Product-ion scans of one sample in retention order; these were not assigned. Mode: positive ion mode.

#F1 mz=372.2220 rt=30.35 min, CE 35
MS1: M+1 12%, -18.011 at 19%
20-100%	165.074
0-5%	133.011

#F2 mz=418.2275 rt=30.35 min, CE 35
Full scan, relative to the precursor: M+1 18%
20-100%	239.079
5-20%	400.742

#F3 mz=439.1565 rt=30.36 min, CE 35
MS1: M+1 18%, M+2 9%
20-100%	277.057,321.194,394.230,421.301
5-20%	191.173,204.984,251.033,269.150,273.217,291.240,307.302,308.984,349.160,365.209,373.226,378.299,393.039,395.148,403.143,427.235,429.474,430.225
0-5%	143.122,196.041,233.168,247.220,255.229,259.242,263.004,293.302,317.058,351.337,357.068,361.345,377.149,379.098

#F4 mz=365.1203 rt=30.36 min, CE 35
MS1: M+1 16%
20-100%	203.150,347.143
5-20%	149.194,184.827,247.151,261.016,268.280,270.125,274.988,284.229,305.122,319.185,321.332,322.145,342.971,355.338,356.103
0-5%	177.060,183.220,195.035,204.930,225.047,241.053,249.243,271.128,282.254,283.198,291.026,306.161,320.222,323.986,335.179,348.326

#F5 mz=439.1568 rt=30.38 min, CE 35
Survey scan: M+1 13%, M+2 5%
20-100%	275.159,277.110,291.246,395.295,420.010,421.160,430.322
5-20%	144.938,148.890,236.835,239.973,259.118,265.273,266.748,268.988,311.217,320.046,347.149,364.259,373.053,393.071,412.129,423.244,424.940,427.382
0-5%	195.995,247.175,260.193,299.286,304.962,365.200,377.288,397.967,402.925,409.434,429.322

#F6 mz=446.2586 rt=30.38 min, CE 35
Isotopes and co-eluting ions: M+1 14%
20-100%	239.133
0-5%	133.059

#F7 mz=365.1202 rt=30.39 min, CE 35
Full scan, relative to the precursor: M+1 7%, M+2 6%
20-100%	185.063,203.037,347.179
5-20%	217.017,275.113,287.220,304.764,319.150,321.252
0-5%	143.088,146.934,183.123,221.140,233.235,234.985,239.177,246.948,258.873,259.832,262.924,270.201,293.285,294.209,303.164,320.307,329.351,354.980

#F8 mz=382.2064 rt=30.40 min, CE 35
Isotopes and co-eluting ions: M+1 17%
20-100%	365.178
5-20%	120.914,145.031,167.050,177.123,189.059,194.914,220.920,233.959,239.129,253.217,261.154,292.701,311.285,317.738,336.986,347.373,373.938
0-5%	148.843,167.845,171.174,185.180,199.043,205.195,235.219,237.231,247.148,263.257,272.142,279.101,282.052,310.007,313.063,321.172,346.763,355.057

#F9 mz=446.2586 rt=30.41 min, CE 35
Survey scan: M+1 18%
20-100%	239.152
0-5%	132.958

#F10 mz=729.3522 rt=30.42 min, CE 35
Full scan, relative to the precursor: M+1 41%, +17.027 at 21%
20-100%	347.131,365.046,419.140,523.000,566.971,587.392,708.771,711.256
5-20%	225.068,231.219,283.006,306.960,319.239,343.240,401.275,427.382,445.104,449.382,482.139,507.284,530.702,531.450,549.270,553.198,554.066,565.371,577.501,580.245,581.210,589.818,597.432,611.450,631.108,669.357,671.079,683.284

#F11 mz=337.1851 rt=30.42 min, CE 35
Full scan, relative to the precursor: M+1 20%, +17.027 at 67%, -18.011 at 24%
20-100%	122.902,154.961,196.942,215.071,301.279,319.121
5-20%	162.187,175.049,245.147,246.924,248.991,255.172,265.002,277.349,287.078,291.137,293.189,305.101,309.247
0-5%	115.137,139.053,146.941,157.125,160.954,168.993,181.220,190.989,204.861,217.256,236.065,256.233,267.315,270.971,275.040,307.183,327.943

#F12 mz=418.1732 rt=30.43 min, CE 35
20-100%	239.117
5-20%	400.961
0-5%	400.145

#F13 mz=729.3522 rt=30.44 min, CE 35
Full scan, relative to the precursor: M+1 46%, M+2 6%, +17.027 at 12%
20-100%	303.013,346.935,365.064,377.148,407.250,419.050,454.943,567.325,679.160,692.998,711.089,717.906
5-20%	211.096,301.020,325.157,329.343,379.109,393.283,425.056,446.848,493.974,510.992,541.118,549.158,595.333,597.373,607.228,624.912,639.238,683.568,691.408

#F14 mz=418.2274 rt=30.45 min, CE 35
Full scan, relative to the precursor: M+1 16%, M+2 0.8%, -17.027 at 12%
20-100%	239.100,240.124
5-20%	400.905,401.859
0-5%	133.074

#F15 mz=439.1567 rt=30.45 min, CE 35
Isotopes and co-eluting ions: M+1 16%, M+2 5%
20-100%	260.892,277.111,278.093,292.228,308.054,318.293,321.251,404.108,422.259
5-20%	131.002,247.091,270.111,273.186,350.038,356.087,359.261,378.282,396.415

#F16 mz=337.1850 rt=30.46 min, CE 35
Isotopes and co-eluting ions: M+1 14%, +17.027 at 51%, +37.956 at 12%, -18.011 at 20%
20-100%	155.048,196.861,214.913,291.121,319.058
5-20%	122.893,151.159,157.054,185.000,204.987,247.112,256.135,259.238,265.149,287.196,300.968,305.052,328.119
0-5%	133.164,138.953,152.909,168.931,174.005,175.126,181.201,190.806,198.949,201.132,255.295,271.048,283.053,306.952,309.151

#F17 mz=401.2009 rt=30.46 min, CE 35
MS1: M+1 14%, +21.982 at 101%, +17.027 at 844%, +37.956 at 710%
20-100%	239.072,279.193,312.971,334.700,339.127,340.744,357.245,382.926,386.270
5-20%	116.986,173.010,185.044,215.083,219.210,220.164,225.157,231.146,238.169,270.884,273.275,303.300,307.690,314.709,328.986,335.970,385.143
0-5%	235.063

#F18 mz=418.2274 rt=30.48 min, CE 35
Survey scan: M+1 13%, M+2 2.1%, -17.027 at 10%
20-100%	239.130,240.168
5-20%	400.935,401.977
0-5%	133.145

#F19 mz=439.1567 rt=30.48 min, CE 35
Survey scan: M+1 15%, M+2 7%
20-100%	278.141,410.155,430.986
5-20%	176.216,180.205,182.134,205.190,263.212,276.145,277.065,292.000,318.063,331.212,349.906,362.235,379.924,381.100,394.403,396.037,422.312
0-5%	139.068,309.004,395.367

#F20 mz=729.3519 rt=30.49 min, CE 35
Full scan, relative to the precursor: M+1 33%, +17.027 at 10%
20-100%	342.409,348.211,366.126,403.227,449.710,510.042,521.154,547.542,568.269,576.973,608.307,640.302,694.109,700.054,712.199,721.440
5-20%	426.110

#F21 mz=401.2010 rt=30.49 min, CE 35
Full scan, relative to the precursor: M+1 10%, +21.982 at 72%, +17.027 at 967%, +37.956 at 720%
20-100%	219.044,237.060,239.145,329.181,355.046,383.252
5-20%	139.040,172.926,198.965,211.124,213.096,220.961,238.009,239.875,261.115,285.303,285.966,335.272,337.183,353.152,374.095,384.788,386.138,392.180

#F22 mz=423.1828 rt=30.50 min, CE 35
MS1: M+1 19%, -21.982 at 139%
20-100%	261.089
0-5%	262.174

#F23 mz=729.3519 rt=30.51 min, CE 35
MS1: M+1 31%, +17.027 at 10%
20-100%	347.214,347.900,360.341,365.228,407.287,472.776,519.467,567.207,585.957,592.660,597.023,683.918,712.496
5-20%	321.994,366.331,617.567

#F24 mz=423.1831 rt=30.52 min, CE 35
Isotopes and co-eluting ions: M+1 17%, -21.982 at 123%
20-100%	261.122
0-5%	262.207

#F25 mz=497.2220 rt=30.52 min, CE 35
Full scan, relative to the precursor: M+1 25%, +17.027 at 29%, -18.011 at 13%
20-100%	479.196
5-20%	291.224,335.210,349.129,435.367,461.247,480.227,488.195
0-5%	167.128,207.085,287.062,347.176,350.272,365.236,367.286,369.146,371.203,377.300,443.130,488.954

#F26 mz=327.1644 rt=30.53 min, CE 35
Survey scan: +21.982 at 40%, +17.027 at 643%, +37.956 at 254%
20-100%	251.046,309.201
5-20%	153.075,215.017,228.180,233.125,239.071,281.046,282.992,291.099,310.329,311.801,317.998
0-5%	95.869,176.900,203.003,216.037,235.169,236.877,271.314,285.149

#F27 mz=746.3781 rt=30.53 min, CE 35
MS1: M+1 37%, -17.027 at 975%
20-100%	260.905
5-20%	322.164,370.808,388.782,396.866,405.901,406.875,416.788,450.941,516.387,546.956,562.991,599.214,674.977,692.487
0-5%	217.089,232.733,239.103,247.186,251.221,269.048,305.053,349.224,368.930,380.904,415.158,456.422,487.212,523.451,534.677,535.471,545.665,615.890,656.787,709.255,710.824

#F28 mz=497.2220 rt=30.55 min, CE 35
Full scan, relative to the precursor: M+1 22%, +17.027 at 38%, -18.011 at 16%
20-100%	461.133,479.337
5-20%	166.975,313.181,315.031,335.150,347.193,401.770,410.756,435.304,448.686,480.265,482.197,487.962
0-5%	205.199,240.951,261.201,264.860,285.088,306.984,311.133,337.313,349.385,361.908,379.379,401.043,419.122,451.157,462.196,488.715

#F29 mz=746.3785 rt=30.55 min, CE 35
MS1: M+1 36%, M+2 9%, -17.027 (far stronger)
20-100%	260.927
5-20%	304.789,311.164,370.955,389.002,406.920,433.081,450.940,545.053,562.429,710.397,728.110
0-5%	251.185,256.837,269.216,284.823,286.953,322.001,335.178,396.374,404.348,405.110,415.055,482.311,498.811,543.026,546.626,563.127,569.352,598.519,639.385,652.372,655.976,656.930,674.458,692.022

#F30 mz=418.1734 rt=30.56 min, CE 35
20-100%	239.105
5-20%	400.956

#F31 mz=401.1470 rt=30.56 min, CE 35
20-100%	237.057,239.105,252.948,254.088,270.992,302.208,314.923,327.272,347.334,355.123,357.100,365.176,383.260
5-20%	163.101,221.238,222.878,251.118,268.773,290.101,314.261,338.318,343.046,349.081,377.270

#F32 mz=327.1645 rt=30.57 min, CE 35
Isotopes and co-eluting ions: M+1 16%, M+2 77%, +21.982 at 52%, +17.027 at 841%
20-100%	250.961,309.133
5-20%	133.049,165.017,177.088,215.093,229.107,233.096,239.026,270.241,290.781,298.729
0-5%	151.011,151.941,201.189,228.058,247.098,249.056,256.195,268.760,273.924,281.026,284.330,293.347,297.299,310.104,312.290

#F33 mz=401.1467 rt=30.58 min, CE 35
20-100%	216.023,225.206,237.237,238.091,239.140,241.159,300.847,312.900,315.231,341.269,355.229,364.979,368.837,383.323,399.054
5-20%	174.195,221.029,222.077,298.730,311.306,358.284

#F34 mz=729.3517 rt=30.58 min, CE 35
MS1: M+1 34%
20-100%	293.058,379.005,467.424,491.071,509.284,555.470,569.264,586.553,593.239,599.149,640.784,641.429,694.992,711.175,713.314
5-20%	216.950,247.266,271.309,330.923,335.219,359.299,380.833,395.129,411.334,420.054,431.015,449.136,465.175,466.810,510.979,563.270,601.052,611.426,683.031,695.853,696.971

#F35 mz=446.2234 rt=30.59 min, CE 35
20-100%	239.136
0-5%	132.975

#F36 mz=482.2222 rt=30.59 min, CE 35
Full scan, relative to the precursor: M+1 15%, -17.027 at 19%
20-100%	290.229,320.115,350.049,446.093,464.124,465.168
5-20%	141.075,148.933,232.279,295.278,311.239,316.086,318.237,331.197,366.065,418.106,420.689,423.082,429.117,435.192,438.078,471.367,473.467
0-5%	334.328,434.155

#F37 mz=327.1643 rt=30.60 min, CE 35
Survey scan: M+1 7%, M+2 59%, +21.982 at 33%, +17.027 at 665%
20-100%	167.082,250.981,252.943,283.054,293.100,310.380,311.081
5-20%	121.115,127.132,135.072,138.952,149.029,151.140,153.069,175.020,184.941,191.082,202.816,205.114,265.110,271.224,275.132,281.114,285.218,287.215,299.141,312.007,320.003
0-5%	145.038,187.138,189.094,247.029,255.078,263.219,269.078,301.138

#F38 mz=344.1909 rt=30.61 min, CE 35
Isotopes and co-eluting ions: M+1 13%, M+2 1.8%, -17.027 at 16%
20-100%	164.991,165.957,213.240,299.146,327.373
5-20%	169.119,203.156,309.056,317.255,328.199
0-5%	154.983,183.109,211.227,231.045,233.085,246.031,257.088,261.249,269.171,273.294,287.255,299.747,315.036

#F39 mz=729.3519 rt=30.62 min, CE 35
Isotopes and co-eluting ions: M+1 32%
20-100%	367.132,467.111,509.792,569.051,599.222,641.384,713.081
5-20%	332.973,343.246,378.757,420.934,449.482,491.282,525.240,534.900,554.860,586.303,597.326,603.244,609.167,610.935,677.218,695.639
0-5%	348.944,632.858

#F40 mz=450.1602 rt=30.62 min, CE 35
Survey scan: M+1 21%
20-100%	138.990,149.993,258.750,270.769,294.922,300.953,312.021,318.168,319.167,320.249,374.312,402.843,404.230,432.191,441.044
5-20%	143.178,165.201,176.899,240.137,241.237,248.085,252.934,257.742,268.230,283.153,283.787,288.246,291.995,301.851,327.971,342.045,393.004,394.303,406.181,413.890,420.151

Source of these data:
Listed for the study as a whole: Petroselinum crispum, blank sample
Mass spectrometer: LTQ-FT (Thermo Fisher Scientific)
Sample: organism: Petroselinum crispum; treatment: greenhouse grown, 15N labeled; tissue: shoot
Data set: LC-MS analysis of parsley
